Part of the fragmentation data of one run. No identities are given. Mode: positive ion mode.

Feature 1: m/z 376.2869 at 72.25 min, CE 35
196.1318 24
285.7404 40
303.8147 23
313.2188 28
329.9045 39
340.3057 50
341.1837 58
358.3148 100
359.0185 44
360.3935 29

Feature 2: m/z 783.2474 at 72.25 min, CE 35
403.2220 100
651.2234 28
697.1843 12

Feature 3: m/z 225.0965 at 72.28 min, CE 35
104.9026 26
147.0265 12
164.9885 17
169.0373 14
179.1363 17
183.9811 46
189.0860 19
197.1274 16
207.0441 100
209.0641 24

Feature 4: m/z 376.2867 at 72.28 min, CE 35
179.2063 23
215.0876 31
216.1326 30
312.8964 29
317.1371 33
330.7664 20
341.3088 23
357.2571 22
358.1768 100
359.1267 66

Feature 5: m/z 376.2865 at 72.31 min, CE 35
178.9749 23
219.1007 14
253.0829 13
290.1509 12
293.7753 21
319.1725 44
341.2038 33
347.9271 21
358.2162 100
358.9962 14

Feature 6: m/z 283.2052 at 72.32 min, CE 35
173.2020 15
195.0588 10
209.1582 15
223.1703 15
225.1780 17
227.1862 13
237.0671 29
241.2692 15
255.2809 28
265.2076 100

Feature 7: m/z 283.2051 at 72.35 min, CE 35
173.1726 11
195.0625 13
209.0692 17
223.0783 14
225.0509 15
227.1563 16
237.0688 33
241.2184 16
255.2017 37
265.1880 100

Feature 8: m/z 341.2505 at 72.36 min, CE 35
323.2562 100

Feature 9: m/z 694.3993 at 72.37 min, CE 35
271.1174 58
453.3001 73
455.5181 47
476.2023 53
481.2047 87
552.3636 46
559.8376 66
658.5092 100
675.6273 49
676.3441 97

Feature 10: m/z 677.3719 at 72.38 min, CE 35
423.4069 30
441.0761 27
611.3798 26
628.9128 56
631.3351 26
641.5565 27
642.1671 29
645.7278 60
649.6102 61
658.8011 100

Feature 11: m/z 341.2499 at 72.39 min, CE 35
323.1818 100

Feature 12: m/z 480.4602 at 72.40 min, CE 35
185.1435 20
293.1511 20
345.3118 21
386.7179 41
402.3920 22
423.3783 39
436.2972 39
462.2110 100
463.3239 89
467.1147 31

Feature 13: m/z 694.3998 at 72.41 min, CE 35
271.3280 77
353.2177 53
453.2585 74
454.1556 61
464.4030 48
482.1674 75
497.3550 100
669.9411 54
676.0057 81
677.1940 48

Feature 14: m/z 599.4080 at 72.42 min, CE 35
209.1421 5
221.1854 18
281.1367 5
319.2434 4
377.3430 4
441.3709 9
489.3448 4
507.3796 100
563.3890 6
581.3774 45

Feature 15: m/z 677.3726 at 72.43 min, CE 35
271.0789 45
349.4261 40
507.3511 40
563.1902 37
596.2610 26
621.7087 51
635.7136 28
639.2634 28
644.6331 46
659.3517 100

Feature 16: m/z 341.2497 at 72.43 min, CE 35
323.1908 100

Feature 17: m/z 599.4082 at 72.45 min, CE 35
221.1942 13
364.2440 4
377.1551 6
441.3782 5
489.4242 4
493.3183 7
507.3838 100
563.5251 10
581.5009 39

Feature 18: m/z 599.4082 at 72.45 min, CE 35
220.9950 9
222.1033 5
237.1956 5
364.3873 5
442.2708 5
507.3143 25
508.3362 100
542.5745 5
564.3945 16
582.3018 72

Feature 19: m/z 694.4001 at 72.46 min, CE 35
270.9812 28
272.1732 32
453.1005 28
454.2734 87
455.1301 29
482.3245 100
612.7341 30
654.9734 23
659.0301 24
676.1661 80

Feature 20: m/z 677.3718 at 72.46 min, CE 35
206.8751 33
521.4545 36
533.4216 35
603.4789 31
617.2106 28
627.2849 29
631.2068 49
633.4637 57
658.7530 48
659.5780 100

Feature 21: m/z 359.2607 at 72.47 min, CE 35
101.9939 6
218.1605 7
277.7643 10
286.1748 5
313.2703 19
314.3147 13
327.1621 6
331.2073 7
341.3382 100
350.1754 10

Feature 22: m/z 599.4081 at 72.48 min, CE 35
221.1963 14
281.2622 5
364.3083 6
377.3378 5
441.4260 6
489.3656 4
493.3589 5
507.3340 100
563.4767 8
581.4247 40

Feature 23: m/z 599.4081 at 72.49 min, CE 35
221.1823 11
222.2225 6
365.2614 5
490.3815 6
494.4240 5
507.5923 28
508.3997 100
526.5205 5
564.4870 15
582.3315 75

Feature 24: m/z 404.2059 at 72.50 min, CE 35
337.2848 6
341.1694 22
343.3641 5
355.2345 9
369.1827 6
372.9841 6
386.4044 75
387.2100 100

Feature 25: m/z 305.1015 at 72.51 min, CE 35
202.9776 100

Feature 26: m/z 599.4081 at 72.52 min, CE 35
209.0742 6
221.0500 11
222.0952 7
365.3075 6
378.3947 6
507.2725 24
508.4331 100
546.3207 4
564.4111 13
582.3441 77

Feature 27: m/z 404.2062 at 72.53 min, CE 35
341.2075 9
357.9731 6
368.9917 7
386.3200 15
386.9870 100

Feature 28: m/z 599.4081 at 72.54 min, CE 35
222.0933 6
223.1880 8
374.3509 7
442.9282 6
491.5250 11
508.4183 50
509.4491 100
527.3505 7
565.3355 11
583.4374 79

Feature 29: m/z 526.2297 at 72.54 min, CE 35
281.1907 11
369.0638 25
377.2515 15
420.8403 13
435.1455 14
479.5711 15
490.1163 11
504.7503 13
506.9965 11
508.0520 100

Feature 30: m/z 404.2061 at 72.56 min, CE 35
387.0149 100

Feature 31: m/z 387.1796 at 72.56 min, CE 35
118.9800 34
126.9891 38
145.0401 21
233.0084 25
244.9803 13
262.9598 100
265.1189 65
281.0919 96
314.3903 18
369.2375 30

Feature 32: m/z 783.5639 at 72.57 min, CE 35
284.1849 8
403.1990 100
518.9258 17
521.6503 13
523.3000 13
651.2588 76
726.2399 9
739.2726 11
764.8400 18
766.5652 24

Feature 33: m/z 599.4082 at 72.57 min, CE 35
221.2035 7
222.2203 8
365.2913 6
443.2744 8
507.6784 8
508.4730 57
509.4808 100
565.2759 10
582.7751 11
583.3995 76

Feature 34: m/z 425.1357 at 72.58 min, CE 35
219.0959 23
253.1985 30
295.2500 22
309.0715 21
311.0998 32
327.3879 22
351.2394 41
365.3158 54
366.2017 70
407.3705 100

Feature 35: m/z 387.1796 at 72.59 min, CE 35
118.9970 38
126.9983 51
145.0296 22
233.0049 22
245.0163 17
263.0394 61
265.1103 50
281.0742 100
369.0111 29
369.6693 16

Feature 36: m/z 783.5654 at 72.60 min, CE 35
271.0153 11
323.3088 10
403.2620 100
503.3495 23
519.1897 19
547.0698 9
633.2206 10
650.9248 63
747.4059 8
765.3094 20

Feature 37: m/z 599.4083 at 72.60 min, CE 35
221.2694 8
222.1868 7
379.3369 6
442.2225 6
443.3035 7
507.6698 10
508.4220 35
509.4353 100
565.5231 6
583.3867 70

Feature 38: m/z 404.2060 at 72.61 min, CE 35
341.2956 7
387.3155 35
388.1764 100

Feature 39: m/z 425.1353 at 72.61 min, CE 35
221.2336 28
229.1187 30
251.1815 26
310.2729 20
336.6979 42
365.1496 23
366.0595 26
389.0519 55
397.2038 31
407.3905 100

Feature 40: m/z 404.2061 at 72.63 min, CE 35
347.2573 5
370.3062 5
387.0977 19
388.1003 100

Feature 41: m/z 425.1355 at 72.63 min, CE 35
262.2378 19
263.1609 14
290.1454 13
310.2229 13
351.2070 12
367.2813 17
379.1595 19
406.2052 61
407.2937 100
416.1086 17

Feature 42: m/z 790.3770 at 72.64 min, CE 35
318.7421 13
335.2633 20
494.0009 29
583.6172 33
640.4092 16
661.1091 17
691.9333 67
709.2986 82
755.6254 41
772.3122 100

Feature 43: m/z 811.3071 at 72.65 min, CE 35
425.1043 57
510.2042 100
528.9117 32
599.4738 67
625.2818 83
629.2841 96
693.4576 67
753.3500 71
765.7649 42
775.6026 35

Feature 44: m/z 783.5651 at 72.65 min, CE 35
271.0567 26
349.1918 11
403.3963 100
409.2004 12
519.1760 21
562.6996 22
651.1058 75
667.2285 12
764.9595 13
765.9919 19

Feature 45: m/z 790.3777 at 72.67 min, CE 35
434.3984 44
547.5287 35
606.2960 34
617.0161 58
661.5953 98
666.3609 33
689.0147 50
762.9404 33
771.2292 43
772.6230 100

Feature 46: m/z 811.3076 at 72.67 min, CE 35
437.4170 16
472.9203 18
501.3232 19
625.6874 21
637.6376 18
649.5280 24
651.3293 17
664.2829 35
676.3801 20
793.2971 100

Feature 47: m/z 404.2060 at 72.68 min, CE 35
261.0486 5
345.1220 5
387.4390 54
388.2270 100
395.9208 5

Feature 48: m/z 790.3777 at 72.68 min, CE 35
575.1620 32
593.5792 44
657.2457 51
677.3106 29
705.1417 56
728.8091 48
731.6796 35
744.9442 27
759.1244 27
775.6982 100

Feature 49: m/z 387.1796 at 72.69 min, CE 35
118.8952 47
120.0109 31
126.8911 50
263.0757 42
264.1079 43
265.0782 27
266.0529 39
281.0881 59
282.1828 100
370.2988 58

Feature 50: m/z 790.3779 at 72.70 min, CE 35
426.0650 38
474.3077 35
603.2844 38
627.4815 31
658.8743 39
696.0908 38
747.8727 33
754.4208 27
759.5883 29
771.3440 100

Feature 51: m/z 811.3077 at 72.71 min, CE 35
271.0992 45
557.3140 100
582.0131 64
614.5657 94
629.2623 67
648.2805 62
649.7019 45
691.4141 45
792.1416 45
793.2912 88

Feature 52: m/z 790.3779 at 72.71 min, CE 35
545.4607 35
572.7884 39
599.0253 16
629.3801 40
703.6140 19
707.3719 16
747.5850 21
760.1758 20
772.6740 100
774.2599 34

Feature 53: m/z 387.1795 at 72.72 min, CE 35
119.9829 14
126.9344 35
128.0311 24
144.9588 21
263.0794 32
264.1214 51
266.1156 26
281.1343 70
282.1285 100
370.0979 26

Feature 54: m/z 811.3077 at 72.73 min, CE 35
426.2997 35
499.4346 50
631.5964 40
633.8491 65
649.8799 100
650.4842 51
683.2933 34
686.7447 45
758.6575 44
795.4531 63

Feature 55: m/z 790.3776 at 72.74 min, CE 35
345.2823 51
530.5085 37
606.6856 37
619.2863 100
710.2184 50
727.5410 47
744.5422 34
747.7253 37
763.9086 68
777.8961 40

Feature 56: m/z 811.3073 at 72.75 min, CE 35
295.0188 59
301.2182 37
462.7305 31
481.0222 28
538.2289 70
547.0017 85
560.5087 30
650.5057 39
758.2421 100
794.8197 39

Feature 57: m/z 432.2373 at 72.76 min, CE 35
281.1441 10
369.1925 8
387.1101 100

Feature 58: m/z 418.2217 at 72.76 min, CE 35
281.0720 9
369.1318 5
387.0738 100

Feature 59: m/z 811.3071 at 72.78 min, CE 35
335.3200 44
582.6303 36
620.5112 65
650.3627 100
723.4661 52
732.0359 49
752.7536 38
760.9731 69
776.8043 36
779.6411 49

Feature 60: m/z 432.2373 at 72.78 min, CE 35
267.0381 5
280.9895 7
369.2414 6
387.0968 100

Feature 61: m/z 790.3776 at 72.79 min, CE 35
386.1356 100
404.0346 52
490.1661 72
501.8359 50
547.5745 56
578.3112 79
595.3652 100
610.2488 43
672.4420 74
774.1137 63

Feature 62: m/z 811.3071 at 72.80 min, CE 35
301.1421 57
479.0012 38
529.0871 30
567.2250 31
585.1196 70
651.1586 100
670.6218 46
683.3931 62
715.0443 54
795.6749 94

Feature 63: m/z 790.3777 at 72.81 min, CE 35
444.9398 62
525.4899 48
529.4563 71
581.1741 34
588.8980 32
630.4835 77
657.9561 41
702.2145 42
732.4432 70
756.5696 100

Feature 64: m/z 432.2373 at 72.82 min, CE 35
267.0451 4
281.1140 10
369.1905 5
387.1024 100

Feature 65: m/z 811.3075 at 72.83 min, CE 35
363.2947 33
541.4860 33
623.3690 56
633.5108 41
651.4056 83
666.5490 52
675.2493 29
681.1633 43
731.7161 45
795.2269 100

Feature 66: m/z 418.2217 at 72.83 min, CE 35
281.2220 7
387.0374 100

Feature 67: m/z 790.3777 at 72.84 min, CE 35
269.1086 56
359.2603 67
511.6809 41
548.2651 50
588.3007 54
598.8437 100
630.6358 82
635.4810 47
755.9118 79
774.2231 77

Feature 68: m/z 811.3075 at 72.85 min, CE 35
309.2196 40
368.9115 47
427.3295 100
551.2119 51
571.1603 52
651.1093 78
681.3558 69
753.5930 51
767.2078 46
795.0202 67

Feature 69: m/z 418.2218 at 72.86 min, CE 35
267.0377 4
281.0330 8
369.2105 6
387.1698 100

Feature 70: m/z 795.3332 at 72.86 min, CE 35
409.1194 100
777.3384 5

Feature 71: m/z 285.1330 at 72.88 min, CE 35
123.0191 10
129.0111 12
146.9253 13
164.9165 64
225.1350 13
239.0473 19
243.2102 14
266.3040 16
267.2120 100
270.1499 10

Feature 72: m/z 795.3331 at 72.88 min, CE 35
409.2768 100
413.2980 4
632.4406 6

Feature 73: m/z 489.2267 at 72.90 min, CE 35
185.1011 14
209.0636 20
229.1140 30
247.1293 33
265.1696 16
293.0819 61
369.1866 74
383.2391 100
443.2262 69
471.2600 23

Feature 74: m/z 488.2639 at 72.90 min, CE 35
245.0449 5
367.3260 7
368.0693 10
380.7534 6
425.1031 17
440.8629 10
442.1223 100
470.1674 11

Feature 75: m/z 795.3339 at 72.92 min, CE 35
409.2153 100

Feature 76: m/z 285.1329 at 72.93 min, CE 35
123.0295 13
146.9435 15
165.0286 38
223.0347 13
239.1404 13
243.2851 24
253.2228 11
257.0110 16
267.2675 100
270.1500 22

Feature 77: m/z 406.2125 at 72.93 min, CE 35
286.1426 19
346.0628 100
346.6679 5

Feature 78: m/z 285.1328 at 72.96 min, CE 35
123.0214 10
147.0890 13
164.9577 29
197.1473 16
211.0570 12
239.0682 25
243.2584 29
257.2418 12
267.0859 100
270.0159 16

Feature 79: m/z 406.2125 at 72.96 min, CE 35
286.0368 22
346.2000 100
388.6557 15
389.3189 5

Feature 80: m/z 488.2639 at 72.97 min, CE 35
322.3829 5
340.7881 4
367.3691 4
368.0584 9
425.2463 12
442.0776 100
459.5026 9
469.9756 9
470.8414 14

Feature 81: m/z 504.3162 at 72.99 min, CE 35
264.0880 10
309.1335 16
325.2883 59
376.4591 11
383.9447 14
386.7361 19
441.2361 17
469.2713 46
486.4101 100
487.3802 14

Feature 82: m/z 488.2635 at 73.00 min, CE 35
367.0158 5
368.0099 12
425.2009 15
431.3833 5
441.9956 100
458.5405 5
467.3375 4
470.2564 20

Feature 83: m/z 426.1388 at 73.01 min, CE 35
279.2137 13
281.2002 14
306.7858 12
310.9951 14
356.1818 12
366.6879 19
377.2219 21
407.2652 100
408.2668 41
417.1817 21

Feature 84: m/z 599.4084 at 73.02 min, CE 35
221.1390 12
281.2325 7
299.2749 5
359.4409 5
377.2658 7
441.4170 9
507.3658 100
525.4263 5
563.6365 13
581.4343 62

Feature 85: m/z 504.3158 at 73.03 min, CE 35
307.2319 15
325.2437 80
369.3328 12
384.1605 23
387.1695 26
441.1299 39
445.3653 12
469.3023 100
486.4352 73
487.2080 28

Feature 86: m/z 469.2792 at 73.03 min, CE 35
172.9772 11
213.0935 9
215.1382 25
233.2226 13
307.2148 100
341.1848 12
359.2782 11
415.3134 26
433.3508 20
451.1990 41

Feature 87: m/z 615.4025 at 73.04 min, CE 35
221.1018 17
287.2227 8
389.2234 10
505.3804 8
509.4102 12
523.3561 100
541.4907 7
557.4802 11
579.3331 10
597.4991 66

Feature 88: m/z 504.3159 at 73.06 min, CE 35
233.1157 19
307.3276 7
325.0432 50
387.2084 17
441.1465 18
460.4732 8
468.5211 9
469.3133 100
486.0588 33
486.8923 42

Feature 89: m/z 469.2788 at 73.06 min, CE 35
159.0548 11
173.1733 13
215.1773 27
233.2118 20
307.2800 100
323.2730 16
341.2636 15
415.3296 30
433.2831 23
451.2722 43

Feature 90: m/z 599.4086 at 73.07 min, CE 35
207.1409 5
221.1645 13
235.1441 5
281.2109 5
441.2556 8
489.3628 5
493.3312 9
507.3655 100
563.2876 11
581.3912 63

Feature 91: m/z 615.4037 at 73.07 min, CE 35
221.1383 12
287.1336 4
377.3945 5
389.3679 8
505.3375 12
509.4343 7
523.3378 100
557.5557 8
579.4221 14
597.3290 71

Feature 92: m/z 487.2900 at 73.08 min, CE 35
367.0290 6
441.0917 100
451.2570 6
469.3135 11

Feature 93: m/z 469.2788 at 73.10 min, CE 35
159.1061 9
215.1337 29
233.2507 17
239.2316 9
307.3270 100
323.1814 11
341.2839 13
415.3380 27
433.3796 22
451.2732 32

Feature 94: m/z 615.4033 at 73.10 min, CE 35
221.1390 12
389.2513 7
429.3414 5
505.4206 7
509.3818 7
523.3548 100
541.4262 5
557.4200 6
579.4533 13
597.4135 67

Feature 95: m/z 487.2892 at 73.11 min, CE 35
321.0178 9
325.2615 4
395.4406 5
425.3793 5
441.1859 100
451.3119 9
458.2569 5
469.1966 35

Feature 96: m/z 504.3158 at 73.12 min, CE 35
255.1483 38
301.1374 62
313.1114 23
326.1221 24
387.9466 20
392.1146 14
469.6539 36
470.2881 41
487.4149 100
488.3536 14

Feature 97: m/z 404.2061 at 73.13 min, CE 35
386.4510 18
387.0745 100

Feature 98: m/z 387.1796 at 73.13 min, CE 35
119.0564 34
126.9311 45
137.0701 14
233.0966 22
245.1617 10
262.9694 48
265.1828 29
281.0661 100
326.3444 10
369.3134 11

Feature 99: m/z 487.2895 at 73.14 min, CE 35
325.3662 9
371.3072 8
387.3471 4
395.3665 17
413.0793 4
428.8708 6
441.0854 100
451.3023 6
458.2325 4
469.3764 22

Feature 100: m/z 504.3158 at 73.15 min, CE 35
233.2397 18
270.8829 18
301.0751 100
325.2089 23
326.3311 37
416.8922 21
469.8456 45
470.5083 17
487.4385 52
488.2710 22

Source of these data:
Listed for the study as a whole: Petroselinum crispum, blank sample
Acquired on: LTQ-FT (Thermo Fisher Scientific)
Sample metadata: treatment: greenhouse grown, 34S labeled; organism: Petroselinum crispum; tissue: shoot; cultivar: Paramount
Dataset: LC-MS analysis of parsley
